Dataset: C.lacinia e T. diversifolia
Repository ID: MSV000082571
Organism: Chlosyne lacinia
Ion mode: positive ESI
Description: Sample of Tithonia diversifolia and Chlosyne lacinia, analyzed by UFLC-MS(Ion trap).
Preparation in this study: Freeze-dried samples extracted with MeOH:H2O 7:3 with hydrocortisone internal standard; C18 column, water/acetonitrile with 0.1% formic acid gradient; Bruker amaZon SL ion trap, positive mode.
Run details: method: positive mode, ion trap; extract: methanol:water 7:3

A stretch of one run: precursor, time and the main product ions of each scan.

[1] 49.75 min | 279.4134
Strong, over 25% | 149.1247, 205.1320, 219.1307
Weak, up to 25% | 167.1362, 201.1073, 221.2730, 238.0076, 250.9881

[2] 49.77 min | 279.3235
Strong, over 25% | 149.1130, 205.1271, 219.1083
Weak, up to 25% | 173.1333, 201.1276, 204.8058

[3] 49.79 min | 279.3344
Strong, over 25% | 149.1201, 219.1374
Weak, up to 25% | 201.1482, 204.9194, 205.1415, 237.0854, 250.9214

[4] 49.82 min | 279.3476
Strong, over 25% | 149.1178, 219.1208
Weak, up to 25% | 187.2421, 201.1408, 205.1376, 205.2541, 237.8670, 238.1475, 261.1482

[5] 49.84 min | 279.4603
Strong, over 25% | 149.1194, 205.1329, 219.1103
Weak, up to 25% | 167.1161, 187.1480, 191.1259, 201.1004, 203.8981, 219.2683, 223.1165, 250.9104, 256.0471

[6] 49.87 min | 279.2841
Strong, over 25% | 149.1131, 205.1691, 219.1293
Weak, up to 25% | 167.0833, 173.1485, 201.0917, 251.0545

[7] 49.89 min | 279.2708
Strong, over 25% | 149.1541, 219.1327
Weak, up to 25% | 167.0233, 199.0232, 201.0858, 204.9788, 205.1932, 209.1171, 223.2103, 233.1173, 250.2733, 261.9913

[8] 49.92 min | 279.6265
Strong, over 25% | 149.0890, 219.1218
Weak, up to 25% | 201.1349, 205.0907, 205.2526, 220.1239, 223.0847, 256.9606, 266.9921

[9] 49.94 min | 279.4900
Strong, over 25% | 149.1122, 205.1157, 219.0861
Weak, up to 25% | 150.1483, 173.1337, 191.0841, 201.1305, 223.1034, 243.1173, 250.9596, 257.0232

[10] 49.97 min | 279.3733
Strong, over 25% | 149.1472, 205.1284, 219.1289
Weak, up to 25% | 191.2107, 201.1120, 223.1925, 237.9610, 255.8668, 261.3043

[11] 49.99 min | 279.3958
Strong, over 25% | 149.1237, 205.1278, 219.1196
Weak, up to 25% | 173.1434, 191.0860, 201.1117, 263.0858

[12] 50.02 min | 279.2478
Strong, over 25% | 149.1227, 219.1320
Weak, up to 25% | 167.1499, 191.1487, 201.1278, 205.1640, 223.1822, 250.9570, 256.0589
